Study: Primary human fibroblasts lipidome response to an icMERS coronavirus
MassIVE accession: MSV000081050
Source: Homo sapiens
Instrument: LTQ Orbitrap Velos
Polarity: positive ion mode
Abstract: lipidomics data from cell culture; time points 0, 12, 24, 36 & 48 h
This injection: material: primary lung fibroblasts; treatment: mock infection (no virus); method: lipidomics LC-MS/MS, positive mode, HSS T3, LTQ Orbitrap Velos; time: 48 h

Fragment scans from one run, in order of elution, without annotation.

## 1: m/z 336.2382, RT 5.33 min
84.986:11 95.087:18 115.096:11 121.133:12 140.170:14 234.196:18 262.262:44 273.165:90 318.253:100 319.225:12

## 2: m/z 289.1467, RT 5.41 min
106.085:98 107.058:18 227.190:35 228.279:21 230.173:17 231.158:32 254.190:15 257.116:29 258.223:30 271.150:100

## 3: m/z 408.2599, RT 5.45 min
99.050:17 111.108:12 113.093:12 123.088:15 287.248:11 292.263:25 345.173:42 363.394:42 390.326:100 391.299:86

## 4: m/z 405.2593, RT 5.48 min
307.065:18 328.202:14 331.326:15 342.284:34 345.203:29 347.145:23 360.295:43 387.296:100 388.298:28 397.195:21

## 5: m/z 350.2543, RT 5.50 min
113.103:13 115.097:14 271.203:15 276.213:9 287.149:33 292.285:22 293.148:8 305.221:9 332.229:100 333.284:26

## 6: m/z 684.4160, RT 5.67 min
295.121:6 341.195:16 355.175:13 429.104:84 430.189:8 623.101:7 640.283:10 667.504:100 668.500:11 678.037:8

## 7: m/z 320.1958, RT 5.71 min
99.031:63 115.078:36 125.133:29 139.110:43 143.123:21 157.165:33 162.975:22 285.259:19 302.227:100 303.250:69

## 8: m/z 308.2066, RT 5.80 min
101.030:10 149.010:8 178.145:9 191.192:10 263.122:100 273.231:10 276.303:15 290.228:60 291.283:85 292.104:8

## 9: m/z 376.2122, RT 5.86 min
173.101:7 191.103:20 209.115:100 341.243:21 358.364:3 359.268:9

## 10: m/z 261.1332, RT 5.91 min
149.060:100 187.983:9 201.092:13 215.106:10 215.143:11 219.173:9 233.153:54 234.129:9 243.102:11 243.137:38

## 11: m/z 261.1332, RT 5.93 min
73.030:60 139.064:15 171.014:15 189.051:100 201.186:17 203.148:13 219.139:11 229.094:13 233.097:36 243.240:100

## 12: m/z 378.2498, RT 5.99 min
191.107:7 192.110:8 193.113:6 209.118:5 210.120:5 211.123:6 277.154:4 292.202:38 332.231:6 360.228:100

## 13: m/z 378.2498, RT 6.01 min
128.982:4 209.041:12 210.053:22 211.070:15 292.194:100 315.201:6 333.305:14 343.268:7 360.232:67 361.285:9

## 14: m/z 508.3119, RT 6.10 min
270.155:11 282.084:4 419.253:4 445.413:4 448.372:6 463.384:6 473.259:100 490.495:10 491.342:39 499.514:8

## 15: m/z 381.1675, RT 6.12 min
210.217:8 227.164:4 293.223:6 304.182:22 321.318:6 323.358:6 336.305:100 345.380:7 363.398:31 364.370:8

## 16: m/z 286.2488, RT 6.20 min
154.126:11 177.183:10 185.026:7 192.223:6 198.097:5 242.238:9 243.271:6 251.211:10 268.223:45 269.180:100

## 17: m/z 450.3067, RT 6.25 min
123.030:7 193.196:6 292.303:5 361.293:21 387.287:13 392.427:31 405.361:8 415.315:5 432.383:26 433.296:100

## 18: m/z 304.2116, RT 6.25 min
98.975:63 99.079:69 135.009:49 164.920:84 183.173:45 186.943:40 211.133:91 246.886:46 259.189:100 301.215:51

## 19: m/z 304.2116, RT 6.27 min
124.985:19 191.191:17 211.085:94 219.187:13 237.192:22 251.258:29 269.165:59 276.290:22 286.182:83 287.238:100

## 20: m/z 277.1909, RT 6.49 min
149.066:18 203.050:32 205.106:17 216.999:10 219.200:11 221.186:27 231.179:26 235.106:11 241.236:15 259.137:100

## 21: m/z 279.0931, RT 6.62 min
149.016:35 167.132:6 201.189:6 204.981:100 219.279:6 221.182:25 233.229:6 243.248:11 247.109:7 261.191:55

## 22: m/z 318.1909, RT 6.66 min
83.114:24 111.120:22 113.083:100 123.137:25 125.046:20 127.011:21 171.053:72 272.155:29 300.247:95 301.271:95

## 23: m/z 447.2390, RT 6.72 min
91.918:4 97.937:4 128.951:4 181.023:100 183.027:4 184.186:4 289.104:83 331.210:4 343.146:4 402.240:24

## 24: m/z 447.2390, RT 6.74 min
85.034:5 140.866:8 181.007:7 285.096:4 289.197:100 370.344:5 389.363:17 402.292:31 429.245:14 430.936:25

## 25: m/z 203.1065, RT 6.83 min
57.062:18 119.107:36 128.930:23 133.075:16 145.045:14 157.201:34 159.149:30 161.170:64 162.136:20 185.204:100

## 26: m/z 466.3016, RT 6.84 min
107.967:71 144.810:4 210.185:7 227.211:7 238.756:4 240.195:5 336.193:4 381.166:100 408.247:13 424.778:4

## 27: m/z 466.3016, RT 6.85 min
257.252:3 381.250:100 382.361:10 403.319:2 408.339:11 419.436:10 421.334:10 448.468:13 449.408:7

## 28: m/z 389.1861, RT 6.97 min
105.023:100 106.032:56 107.005:12 126.980:13 264.115:11 265.191:18 282.137:29 283.182:42 333.208:38 371.349:12

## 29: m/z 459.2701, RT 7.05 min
269.172:37 287.144:16 329.278:24 373.243:56 399.366:17 403.272:42 414.379:15 423.124:21 441.265:100 442.325:28

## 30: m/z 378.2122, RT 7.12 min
101.030:15 102.057:14 115.105:12 239.208:7 277.243:9 301.260:31 333.274:8 350.379:8 360.251:26 361.287:100

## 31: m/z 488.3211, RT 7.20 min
207.155:22 369.274:23 387.320:39 401.338:47 430.522:35 431.337:71 443.358:33 452.297:28 470.385:92 471.276:100

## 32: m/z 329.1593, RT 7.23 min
98.984:100 101.059:5 111.044:8 127.993:4 129.054:4 174.992:18 195.102:5 209.095:5 226.885:9 255.120:22

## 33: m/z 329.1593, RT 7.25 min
110.985:3 128.982:3 175.016:3 183.089:2 201.117:100 201.887:3 251.035:10 253.053:21 255.193:6 311.204:26

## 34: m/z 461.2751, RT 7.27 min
255.117:4 303.241:9 359.213:100 387.247:15 388.212:11 401.174:10 403.429:5 443.342:19 444.427:12 453.067:7

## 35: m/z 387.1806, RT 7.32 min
105.007:100 118.984:6 126.935:16 187.036:26 201.056:6 233.022:5 241.108:14 263.047:16 265.086:12 281.077:47

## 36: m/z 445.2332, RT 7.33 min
283.165:10 329.183:7 333.160:11 341.168:6 385.218:6 387.228:6 427.182:22 429.046:100 429.685:7 436.941:7

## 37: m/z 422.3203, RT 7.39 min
376.367:25 377.343:100 405.403:3

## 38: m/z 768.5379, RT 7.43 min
376.709:25 465.363:23 485.368:29 506.967:27 649.259:31 684.265:28 723.709:32 732.977:58 733.627:42 750.610:100

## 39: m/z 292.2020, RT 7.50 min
129.090:3 206.059:4 209.028:100 210.044:30 218.192:3 219.095:5 232.130:6 236.265:3 274.272:37 275.173:31

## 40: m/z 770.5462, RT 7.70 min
353.239:31 395.207:100 570.447:40 685.114:30 708.388:22 734.456:32 741.482:22 748.991:24 752.311:59 753.004:39

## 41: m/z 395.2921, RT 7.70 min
119.049:2 294.170:2 377.260:4 378.266:100

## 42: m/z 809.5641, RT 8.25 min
409.374:34 434.347:100 501.072:25 682.208:30 689.477:26 724.447:58 749.313:86 765.605:86 779.043:32 792.685:42

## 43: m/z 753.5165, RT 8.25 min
147.828:4 184.855:3 275.945:4 295.226:4 344.181:4 369.087:4 376.259:53 377.262:100 378.265:54 451.449:4

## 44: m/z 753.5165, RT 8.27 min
376.299:61 377.304:100 378.292:59

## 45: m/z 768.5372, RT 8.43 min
376.366:59 393.408:100 395.362:12 543.148:12 684.310:14 715.353:15 725.192:18 746.877:11 750.509:27 751.565:79

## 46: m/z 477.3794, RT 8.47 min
102.069:100 376.330:20 377.339:10 378.329:3 442.422:3 460.308:6

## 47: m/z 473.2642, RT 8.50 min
373.362:25 413.036:29 415.292:100 417.457:36 425.473:35 427.422:19 437.384:21 454.336:20 455.257:62 456.292:46

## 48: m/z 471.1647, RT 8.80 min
148.997:6 192.987:32 199.021:10 261.091:6 371.252:28 385.087:100 386.101:10 403.098:41 424.487:4 453.282:5

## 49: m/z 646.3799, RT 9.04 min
201.067:5 329.193:3 401.287:12 511.393:2 529.334:20 583.412:4 601.413:100 602.110:3

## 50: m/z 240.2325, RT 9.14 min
138.118:27 164.214:36 167.037:31 180.106:50 181.214:72 194.221:30 195.163:33 212.196:33 223.248:92 224.099:100

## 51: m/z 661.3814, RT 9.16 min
277.081:44 365.382:54 371.320:33 531.458:35 576.411:32 616.405:30 631.286:35 643.470:100 644.576:74 653.107:70

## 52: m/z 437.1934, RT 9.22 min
210.180:11 227.203:4 228.129:5 379.258:100 391.363:2 392.287:5 419.286:11 420.279:40

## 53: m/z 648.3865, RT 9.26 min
201.092:4 402.325:8 403.287:6 530.432:6 531.318:17 601.974:6 602.631:13 603.408:100 613.381:35 631.303:8

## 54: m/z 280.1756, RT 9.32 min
91.122:21 121.028:29 137.968:24 149.059:100 185.160:24 266.274:23

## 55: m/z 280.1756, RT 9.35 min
89.011:44 144.953:100 150.885:30 205.149:2 206.131:10 207.080:25 232.145:3 261.207:2 262.267:23 263.156:70

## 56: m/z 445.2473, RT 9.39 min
339.132:5 363.144:6 365.453:5 382.316:10 385.359:5 387.303:63 427.431:25 428.324:22 429.184:100 436.829:7

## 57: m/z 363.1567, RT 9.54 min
195.147:76 207.110:14 209.078:12 257.276:25 289.304:14 292.886:15 307.139:28 317.324:15 327.348:13 345.302:100

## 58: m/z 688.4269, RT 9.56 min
345.929:41 365.385:100 603.298:77 625.645:65 631.532:35 646.261:65 653.641:46 666.649:73 670.295:32 671.605:64

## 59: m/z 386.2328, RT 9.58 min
249.266:14 255.159:12 312.200:10 323.319:26 341.151:26 342.165:16 350.420:34 351.381:10 368.323:100 369.340:33

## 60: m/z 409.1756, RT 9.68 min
327.234:32 336.257:16 356.372:15 363.323:13 364.418:24 373.350:11 374.321:45 390.287:12 391.368:100 392.278:100

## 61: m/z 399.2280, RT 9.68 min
102.038:47 116.106:65 128.954:100 142.939:82 161.982:53 245.164:59 267.195:72 294.712:51 306.924:54

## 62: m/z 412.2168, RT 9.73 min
124.985:1 227.158:1 230.035:1 327.167:1 328.157:1 329.145:1 337.146:1 338.142:1 394.212:1 412.218:100

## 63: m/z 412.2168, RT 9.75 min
301.018:24 328.106:11 329.275:10 349.421:22 353.692:22 367.330:25 371.337:11 393.388:12 394.367:90 395.418:100

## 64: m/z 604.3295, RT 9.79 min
134.971:6 136.075:2 420.344:3 493.380:11 494.377:48 587.610:6 588.426:100

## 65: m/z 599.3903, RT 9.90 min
184.103:56 216.072:69 298.214:100 302.221:23 311.159:35 312.172:6 385.347:18 459.312:8 467.439:35 499.451:74

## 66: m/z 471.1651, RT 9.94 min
193.017:58 199.046:16 217.123:3 261.128:10 385.171:100 386.218:8 403.104:60 427.237:14 435.243:6 453.327:8

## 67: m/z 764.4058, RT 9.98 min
287.149:12 301.176:60 315.198:14 487.338:78 501.378:78 615.486:6 629.342:12 687.509:100 746.746:5 747.538:32

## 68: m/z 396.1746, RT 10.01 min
110.895:4 135.080:18 142.938:25 161.096:20 191.106:42 210.085:4 229.080:66 250.174:5 311.126:100 316.239:4

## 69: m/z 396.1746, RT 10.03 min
173.170:4 191.139:12 228.141:7 229.053:100 311.167:63 322.369:3 351.418:4 361.289:7 378.461:10 379.400:6

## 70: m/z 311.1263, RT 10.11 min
142.938:91 311.126:100

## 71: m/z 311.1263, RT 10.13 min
138.103:21 142.840:76 223.181:13 233.142:15 237.142:16 251.069:22 252.241:14 265.209:11 275.202:12 293.280:100

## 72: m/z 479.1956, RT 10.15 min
193.183:4 367.140:4 392.317:61 402.334:33 421.474:6 423.238:100 424.283:12 434.381:32 447.244:19 461.346:12

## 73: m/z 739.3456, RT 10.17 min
453.438:31 487.466:41 599.525:43 657.438:28 679.314:43 681.685:67 712.581:80 718.621:45 721.340:100 731.151:41

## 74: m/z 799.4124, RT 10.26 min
301.283:12 409.305:30 427.438:21 490.120:12 543.641:13 739.511:21 741.569:100 755.479:19 777.019:12 781.494:21

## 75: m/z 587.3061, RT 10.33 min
187.038:32 201.037:91 241.119:21 387.192:100 441.247:34 515.475:29 569.428:40 570.366:34 572.345:55 578.625:16

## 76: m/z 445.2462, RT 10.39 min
341.177:8 361.332:12 386.259:13 388.324:12 391.107:14 401.377:28 411.378:10 428.233:27 429.322:100 430.205:54

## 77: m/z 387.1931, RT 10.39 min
105.033:4 175.015:10 176.019:5 221.096:6 231.078:4 232.081:4 275.068:5 276.071:6 331.130:27 332.134:100

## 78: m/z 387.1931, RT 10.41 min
221.066:28 297.119:6 304.253:4 325.193:2 331.138:28 332.143:100 343.180:4 370.355:4 371.252:4

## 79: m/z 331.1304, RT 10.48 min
98.984:28 149.059:10 175.015:63 231.077:17 271.128:6 271.205:11 271.246:22 275.068:11 313.175:6 331.130:100

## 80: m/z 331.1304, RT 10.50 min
175.060:27 209.110:16 231.096:20 253.145:55 255.030:39 270.315:31 271.331:100 273.216:30 275.086:36 313.226:85

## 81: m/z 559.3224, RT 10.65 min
385.320:7 421.405:100 423.287:14 485.295:7 499.358:17 501.166:25 524.113:7 541.483:32 542.353:50 551.016:16

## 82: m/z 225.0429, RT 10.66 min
105.033:100 109.101:5 165.055:6 166.957:71 197.097:7 207.112:3 207.174:9 209.029:94 211.008:26 215.035:2

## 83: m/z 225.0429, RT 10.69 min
104.976:26 109.125:4 111.092:3 151.161:6 165.143:5 189.143:5 207.158:50 208.032:4 209.007:100 211.058:20

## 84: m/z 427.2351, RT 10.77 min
185.094:24 193.130:18 269.225:100 315.355:48 341.222:14 343.245:33 367.332:15 409.306:49 410.327:19 419.066:14

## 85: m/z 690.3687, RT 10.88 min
241.102:27 287.145:40 427.319:53 473.309:100 487.294:16 501.272:21 601.403:22 613.426:52 619.335:19 673.451:28

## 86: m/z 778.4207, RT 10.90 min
255.159:3 301.113:30 315.149:17 501.395:53 515.408:29 629.413:3 643.428:4 701.462:56 760.683:7 761.481:100

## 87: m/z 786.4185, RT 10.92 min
523.333:10 601.565:12 651.427:20 669.357:15 697.731:11 709.472:12 741.500:100 769.259:69 777.566:50 778.289:19

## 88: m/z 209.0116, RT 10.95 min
109.113:9 134.984:78 139.020:14 149.157:11 163.156:18 165.167:14 167.068:26 181.142:14 191.132:100 192.991:13

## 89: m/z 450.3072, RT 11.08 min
191.049:68 265.152:16 283.063:100 365.200:12 392.265:84 405.350:33 415.214:73 432.431:34 433.393:33 441.367:15

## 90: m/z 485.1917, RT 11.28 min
313.199:13 319.155:28 396.187:20 401.270:14 425.187:48 427.380:17 467.479:100 468.484:86 476.864:72 477.492:32

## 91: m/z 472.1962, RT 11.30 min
329.273:57 385.229:48 386.200:100 387.235:26 409.471:26 412.362:17 453.343:15 454.422:54 455.376:100 463.399:21

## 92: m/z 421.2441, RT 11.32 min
319.248:100 337.260:18 375.337:7 376.338:59 403.490:2

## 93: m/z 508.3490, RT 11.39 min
311.384:21 423.035:40 426.306:24 448.328:57 449.666:43 450.294:22 463.399:21 490.375:38 491.370:100 499.427:43

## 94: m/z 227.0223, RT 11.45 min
95.107:9 123.152:11 137.115:7 139.107:7 163.192:24 181.217:15 185.236:10 209.253:100 210.201:12 211.087:34

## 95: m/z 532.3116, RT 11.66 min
114.993:21 201.038:18 255.166:75 315.193:97 401.323:19 443.327:8 455.311:90 461.224:68 514.728:24 515.370:100

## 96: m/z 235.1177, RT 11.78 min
118.156:11 149.024:11 151.068:23 161.038:14 165.055:100 179.068:50 189.242:11 193.104:15 207.097:13 217.143:92

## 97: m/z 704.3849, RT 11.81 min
241.030:31 287.104:23 301.131:46 427.238:26 441.275:52 487.265:100 573.423:19 615.295:20 627.426:58 687.466:24

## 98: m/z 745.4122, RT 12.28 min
263.215:17 397.075:24 580.782:14 660.902:17 685.424:100 687.511:15 688.131:21 715.491:15 723.362:18 737.123:14

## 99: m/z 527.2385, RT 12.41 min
341.358:23 370.189:17 437.503:100 441.540:19 442.297:63 467.278:33 471.183:19 483.330:49 509.292:81 510.365:51

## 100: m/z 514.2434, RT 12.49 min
415.233:5 451.430:8 454.304:13 455.338:6 469.335:100 470.407:6 491.525:5 496.443:50 497.418:37 505.346:11
